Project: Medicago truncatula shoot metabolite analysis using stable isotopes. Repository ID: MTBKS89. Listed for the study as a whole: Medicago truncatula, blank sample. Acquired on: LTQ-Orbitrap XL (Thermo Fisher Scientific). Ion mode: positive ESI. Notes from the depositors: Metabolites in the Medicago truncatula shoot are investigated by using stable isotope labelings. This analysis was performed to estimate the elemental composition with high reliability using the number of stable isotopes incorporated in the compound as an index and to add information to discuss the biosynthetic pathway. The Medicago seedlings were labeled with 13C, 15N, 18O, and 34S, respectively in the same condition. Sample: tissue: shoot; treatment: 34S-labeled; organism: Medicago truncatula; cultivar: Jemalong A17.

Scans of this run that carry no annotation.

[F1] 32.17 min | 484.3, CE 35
231.0|18
232.1|14
248.9|100
250.0|61
282.2|33
283.1|26
284.1|11
285.2|9
304.5|5
305.2|4
305.9|9
393.1|4
441.3|3

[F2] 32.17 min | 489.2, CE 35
287.1|100
288.1|30
357.2|13
358.2|7
401.3|7
402.3|5
431.3|31
432.3|21

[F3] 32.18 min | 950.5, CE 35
419.7|10
427.5|21
438.2|28
511.5|8
529.2|10
535.9|21
575.3|9
685.0|19
699.4|23
729.5|29
732.3|8
734.2|40
788.0|11
809.6|10
818.9|35
819.9|17
830.6|61
846.0|27
905.4|13
906.6|100
932.7|28
933.7|38

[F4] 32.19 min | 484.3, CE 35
231.0|17
249.0|100
267.0|3
282.0|32
284.1|12
304.8|10
392.6|5

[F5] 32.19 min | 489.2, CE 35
287.1|100
357.2|15
387.3|5
401.3|10
431.3|40

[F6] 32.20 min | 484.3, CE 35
231.0|25
232.1|16
247.2|3
248.4|21
249.1|100
250.1|72
265.2|4
266.4|6
267.5|6
282.1|38
283.1|34
284.1|14
285.1|20
304.9|11
305.8|9
341.6|3
360.2|4
378.1|4
393.0|9
393.8|3
467.3|4

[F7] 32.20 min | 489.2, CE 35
287.2|100
288.1|61
357.2|9
358.2|14
388.3|5
401.4|5
402.2|10
431.2|13
432.4|55
472.1|6

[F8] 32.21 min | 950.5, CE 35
479.3|14
563.4|18
581.8|18
597.6|15
626.5|15
680.1|18
681.9|10
693.0|12
719.0|37
767.3|17
779.5|13
782.7|15
788.3|20
798.9|50
848.6|16
864.8|17
877.0|14
896.3|10
906.4|72
918.3|44
919.0|21
932.3|100

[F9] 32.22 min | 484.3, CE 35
231.0|21
248.3|14
249.0|100
266.8|4
282.1|38
284.1|14
304.7|13
392.7|4

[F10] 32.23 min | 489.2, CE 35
287.1|100
357.2|15
387.3|5
401.3|11
431.3|41

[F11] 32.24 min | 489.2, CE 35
269.2|15
287.1|100
288.1|71
357.2|10
358.3|18
388.4|9
401.2|4
402.3|12
431.2|10
432.3|58
446.4|3
448.3|8
472.2|30

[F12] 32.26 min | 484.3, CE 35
231.0|21
248.4|15
249.0|100
266.9|4
282.1|36
284.1|16
305.0|15
392.6|4

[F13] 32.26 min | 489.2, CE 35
287.1|100
357.2|14
387.4|5
401.2|10
431.3|38

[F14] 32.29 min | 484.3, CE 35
230.9|17
248.9|100
266.8|3
282.1|31
284.1|12
304.7|11
392.6|5
465.2|7
466.0|4

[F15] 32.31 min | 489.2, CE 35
287.1|100
357.2|19
387.4|5
401.2|12
431.3|39

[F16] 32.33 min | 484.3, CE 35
231.0|25
248.4|15
249.0|100
250.1|4
265.1|4
266.2|3
267.0|5
282.1|37
284.2|11
304.9|9
351.2|8
392.6|6
437.2|4
438.3|3
439.3|4
465.2|16
466.2|12
467.1|5

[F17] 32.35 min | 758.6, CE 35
714.5|100
715.6|8

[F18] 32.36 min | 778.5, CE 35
279.0|13
368.4|13
500.6|11
518.3|14
562.4|11
583.3|22
616.3|60
631.5|15
634.7|47
635.7|35
636.7|62
680.6|10
688.5|10
693.0|10
715.2|10
719.3|18
732.3|18
734.8|32
742.6|18
759.7|22
760.6|100
769.7|17

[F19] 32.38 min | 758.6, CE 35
714.4|100
715.6|7

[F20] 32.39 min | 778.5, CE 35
328.7|13
360.3|5
417.3|6
494.4|11
500.5|18
518.5|8
565.7|6
577.1|7
616.6|100
634.7|20
635.6|25
637.7|5
673.1|6
702.2|7
715.3|14
716.9|15
719.5|7
732.3|6
734.4|19
741.7|9
750.1|9
760.7|14

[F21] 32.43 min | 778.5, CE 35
387.1|10
455.0|16
479.2|11
500.4|29
518.6|9
524.2|11
563.5|15
595.9|15
602.7|10
616.4|86
634.6|100
635.5|31
636.8|17
680.7|11
716.7|17
734.4|16
742.3|9
744.9|9
746.5|10
749.6|17
754.6|10
760.4|56

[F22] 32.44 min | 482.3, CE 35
159.0|4
192.9|9
213.0|3
231.1|29
248.9|26
264.4|3
265.1|23
279.1|4
297.2|3
315.2|7
339.5|3
350.5|41
351.2|100
384.4|7
401.0|4
436.3|5
438.4|6
447.2|6
452.3|3
464.2|9
465.0|11

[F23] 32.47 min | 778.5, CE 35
500.5|45
504.4|12
518.2|34
535.1|15
541.5|16
597.4|14
612.0|14
616.5|100
634.8|28
635.5|82
637.7|19
644.4|15
672.4|50
690.3|14
714.7|13
732.4|17
734.7|33
735.8|37
737.1|14
746.2|19
756.0|15
760.4|16

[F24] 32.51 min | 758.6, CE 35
354.6|7
425.1|7
502.4|12
513.5|8
553.5|15
611.2|7
614.7|7
617.5|12
643.6|9
687.4|6
694.8|7
710.3|6
712.7|11
713.9|22
714.5|100
715.6|20
717.3|33
722.4|9
726.4|11
735.6|11
740.4|31
741.5|7

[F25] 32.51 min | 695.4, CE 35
519.2|6
597.3|3
649.4|100
677.4|5

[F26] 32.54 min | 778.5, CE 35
344.0|24
392.9|26
407.2|28
496.4|24
500.0|32
518.5|71
522.8|39
616.2|88
631.4|43
634.8|81
635.7|95
637.9|46
649.4|22
675.1|27
680.7|37
697.2|46
703.7|29
715.2|40
732.5|69
734.6|100
742.2|42
746.4|39

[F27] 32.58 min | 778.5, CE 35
423.1|13
499.5|33
500.6|27
518.3|42
523.4|18
530.3|18
593.6|14
598.4|14
616.5|100
634.8|63
635.6|58
637.0|21
644.6|16
697.0|14
700.5|16
715.8|16
731.6|13
733.7|21
746.2|16
746.8|18
760.4|32
761.9|17

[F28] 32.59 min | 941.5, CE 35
439.6|46
581.1|32
582.6|31
633.2|31
659.4|32
660.5|43
683.4|62
684.5|100
728.6|26
743.3|35
772.8|41
779.0|70
787.6|63
795.2|99
822.4|33
854.9|32
856.6|60
867.4|31
878.9|31
895.2|68
897.5|35
918.2|29

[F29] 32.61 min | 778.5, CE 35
324.4|14
428.9|12
455.3|11
500.4|21
518.4|31
593.6|11
611.4|10
616.5|100
634.6|56
635.5|46
636.8|13
644.2|11
671.4|20
672.3|42
689.7|24
692.4|11
695.4|16
731.9|41
732.6|24
734.1|16
735.0|22
760.3|33

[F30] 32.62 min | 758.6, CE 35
281.1|12
299.0|13
429.0|10
470.3|14
493.2|14
496.6|10
502.5|11
508.5|14
554.4|17
570.9|20
613.6|11
617.6|10
670.4|19
671.7|15
672.7|10
714.5|100
715.5|55
721.3|11
734.6|12
739.7|21
740.4|34
741.4|10

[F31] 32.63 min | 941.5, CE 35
505.0|17
579.7|19
597.3|30
614.9|24
659.9|42
661.7|16
683.6|38
684.4|100
685.2|68
685.9|33
746.6|16
748.0|17
775.6|21
795.1|48
810.9|14
883.7|15
894.6|25
895.6|42
897.5|32
905.7|19
909.6|26
912.6|15

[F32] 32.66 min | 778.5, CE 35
500.4|14
518.4|8
547.3|6
608.4|6
616.5|15
628.3|6
633.8|7
635.2|30
635.9|7
636.8|12
644.2|10
672.2|100
689.4|18
692.7|10
696.7|7
713.0|7
714.2|6
715.2|7
732.2|64
749.9|13
760.2|18
760.9|7

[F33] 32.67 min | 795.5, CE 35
339.3|11
415.8|13
441.3|18
471.2|57
535.6|12
581.7|10
597.3|13
618.2|13
619.6|13
625.2|21
650.3|10
671.9|37
672.7|13
691.3|14
693.4|9
708.3|10
749.1|16
750.3|18
751.2|22
751.8|30
759.5|25
777.3|100

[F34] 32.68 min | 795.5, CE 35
307.1|14
407.4|8
423.2|14
425.4|9
435.4|15
441.2|17
453.3|36
471.2|100
489.1|15
513.2|10
657.1|8
671.3|6
713.2|8
723.2|5
731.1|18
741.2|22
748.7|11
749.3|13
758.5|8
759.2|67
776.6|8
777.2|99

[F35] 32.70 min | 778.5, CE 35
441.4|9
500.6|9
518.3|11
615.4|9
616.3|15
634.8|38
635.8|28
672.2|100
684.6|13
689.7|36
713.0|14
714.5|11
728.2|9
731.9|96
734.0|13
735.6|10
737.0|9
746.7|9
749.6|47
750.7|9
755.4|9
760.0|8

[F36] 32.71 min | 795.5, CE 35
275.6|7
407.5|6
429.2|14
443.1|15
456.7|15
457.5|17
472.5|14
513.2|100
579.5|6
583.6|9
625.2|13
673.1|7
689.7|10
706.2|15
732.2|11
750.3|6
751.2|8
752.7|10
760.3|24
760.9|8
773.2|18
778.2|41

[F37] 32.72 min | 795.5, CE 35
288.9|4
307.1|9
407.3|8
423.1|17
425.4|8
435.3|15
441.2|17
453.2|30
471.2|99
489.2|17
513.2|4
657.2|8
671.3|5
713.1|8
723.2|5
731.1|17
741.2|25
749.1|26
758.5|8
759.2|85
776.5|12
777.2|100

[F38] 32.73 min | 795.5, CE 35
319.3|7
396.3|11
429.3|12
443.1|43
457.2|25
471.1|11
472.2|9
513.3|100
552.4|10
628.5|9
668.2|10
692.6|7
698.7|10
711.1|10
731.7|10
733.6|8
742.3|8
751.7|7
760.5|8
764.8|26
774.7|14
778.1|25

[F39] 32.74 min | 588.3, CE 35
201.1|9
213.2|9
231.0|82
249.0|57
299.3|6
302.5|21
303.1|99
319.1|44
321.1|23
336.9|56
354.8|46
391.2|5
392.3|6
399.0|8
409.0|6
489.4|5
507.1|9
523.6|6
552.4|6
553.2|8
569.8|37
570.8|100

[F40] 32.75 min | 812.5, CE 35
411.3|12
532.2|18
552.1|13
625.4|18
629.5|25
649.3|12
650.3|32
669.0|21
671.5|19
673.6|29
709.0|23
713.6|14
725.2|13
737.5|13
749.2|16
751.4|15
752.7|13
754.7|100
766.8|30
767.6|12
771.0|15
794.4|20

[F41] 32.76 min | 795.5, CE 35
307.2|7
407.5|9
423.3|15
425.4|10
435.5|14
441.3|17
453.3|30
471.3|96
488.5|6
489.1|14
615.1|4
657.4|11
675.1|3
713.1|11
731.1|16
741.2|26
748.5|7
749.2|15
758.5|5
759.2|73
776.3|12
777.1|100

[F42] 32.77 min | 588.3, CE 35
201.1|6
213.1|11
230.5|7
231.1|54
248.9|29
265.5|5
285.2|5
303.1|94
319.1|45
320.8|12
336.4|6
337.2|46
339.0|8
354.9|29
392.9|7
446.8|6
489.5|5
543.4|6
544.3|11
552.3|7
569.7|10
570.6|100

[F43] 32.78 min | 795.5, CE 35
262.5|11
285.7|12
424.4|10
448.3|13
457.3|27
513.2|100
578.4|15
647.2|11
659.8|21
689.7|26
721.4|11
742.4|15
750.4|27
752.0|14
758.6|30
760.3|80
764.5|24
768.6|9
771.5|24
777.8|42
778.5|52
779.5|21

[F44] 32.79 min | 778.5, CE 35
500.3|44
518.5|19
527.1|12
598.1|14
616.4|14
634.7|65
635.7|100
636.6|28
655.2|11
672.3|34
675.6|12
689.4|25
700.2|11
707.8|21
714.5|13
731.8|14
732.4|27
735.3|17
746.4|12
760.2|37
762.3|12
768.7|13

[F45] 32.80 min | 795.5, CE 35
306.9|12
377.4|6
407.5|8
423.2|19
425.2|12
435.5|9
441.3|17
453.3|32
471.2|100
488.9|20
657.1|7
712.7|8
713.3|6
731.1|13
741.4|17
749.1|21
750.3|5
759.2|99
775.5|5
776.6|16
777.2|91
778.3|5

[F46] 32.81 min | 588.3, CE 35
199.3|7
200.3|8
231.1|59
248.9|26
282.9|6
303.2|87
319.1|32
320.9|21
331.6|7
337.0|43
339.0|9
354.5|14
355.1|36
391.4|10
392.8|9
490.2|6
517.4|7
525.3|6
553.0|18
566.5|9
570.0|29
570.7|100

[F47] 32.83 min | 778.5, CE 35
439.3|25
472.4|17
499.6|34
500.6|49
518.3|23
585.9|26
595.5|16
616.7|25
630.4|15
634.5|82
635.5|100
637.9|14
672.4|31
693.2|29
705.7|16
715.4|30
734.4|21
736.9|17
741.6|19
746.4|27
760.2|93
761.9|36

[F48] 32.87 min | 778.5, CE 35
317.3|13
454.3|15
455.5|21
500.5|36
518.3|18
523.5|20
630.5|16
634.6|85
635.6|100
636.6|22
637.6|21
655.2|18
671.9|18
693.0|14
716.3|15
719.6|13
728.7|14
732.5|23
741.6|14
742.7|23
760.4|89
766.6|26

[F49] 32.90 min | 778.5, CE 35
254.2|14
279.1|14
337.3|21
472.6|16
500.2|32
518.3|81
592.6|15
599.4|19
603.9|14
616.7|13
634.6|100
635.7|86
636.6|31
648.1|18
692.9|20
728.4|16
732.4|17
734.4|60
755.7|19
760.2|55
760.9|42
762.1|38

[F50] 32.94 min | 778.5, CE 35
344.2|15
436.3|15
455.3|10
500.3|97
518.6|40
565.6|17
586.2|24
598.2|38
627.2|21
634.7|100
635.6|95
636.6|14
637.5|14
655.7|12
678.5|10
689.8|17
721.5|20
728.0|10
734.2|18
746.4|17
760.4|34
767.2|30

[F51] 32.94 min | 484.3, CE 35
231.2|16
249.1|100
304.6|11
322.6|6
392.7|12
466.2|5

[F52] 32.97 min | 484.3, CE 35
145.0|3
231.1|14
249.0|100
304.6|11
322.4|4
392.9|7

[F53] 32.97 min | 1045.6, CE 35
606.4|11
653.6|62
719.3|61
725.9|18
737.8|18
747.3|36
765.6|16
794.4|11
884.2|39
917.3|84
944.9|7
951.7|51
961.1|18
992.1|36
1016.7|18
1028.0|100

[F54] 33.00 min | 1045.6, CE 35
509.7|21
523.1|19
670.6|100
736.7|48
737.5|35
742.2|17
779.9|35
866.6|67
883.7|50
884.6|27
934.9|29
961.2|87
973.0|33
973.7|59
992.7|19
1002.0|48
1003.0|12
1026.5|21
1028.2|23

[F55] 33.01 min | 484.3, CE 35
231.1|15
249.0|100
304.9|8
322.8|5
392.2|5
393.0|8

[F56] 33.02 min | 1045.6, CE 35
294.9|28
430.5|42
455.3|19
519.3|14
611.6|15
737.5|12
738.6|57
783.4|23
855.5|16
867.2|6
875.8|42
885.8|100
887.7|21
903.5|31
904.5|48
929.4|25
943.3|29
961.7|62
985.8|40
1002.9|18
1030.0|40
1036.4|67

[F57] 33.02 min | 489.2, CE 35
287.1|80
357.2|28
401.3|13
431.3|100

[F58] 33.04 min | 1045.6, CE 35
470.3|17
581.1|20
600.3|14
623.0|7
676.4|67
689.2|17
737.7|83
758.7|23
795.6|26
862.1|45
864.3|27
865.1|26
866.5|20
884.9|44
902.6|41
905.6|16
983.7|57
984.5|30
988.7|6
1002.3|100
1026.0|16
1028.3|23

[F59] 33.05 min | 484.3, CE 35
144.8|5
231.0|17
249.0|100
303.7|3
304.7|12
322.7|5
392.2|5
392.8|11

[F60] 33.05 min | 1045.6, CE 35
424.5|31
443.1|16
573.2|39
583.2|32
607.7|16
612.5|44
662.7|35
676.1|15
851.4|54
853.8|36
870.5|10
884.6|100
885.6|36
933.8|35
962.7|6
973.5|22
989.0|80
997.2|50
1000.6|51
1004.0|65
1011.8|23
1028.3|40
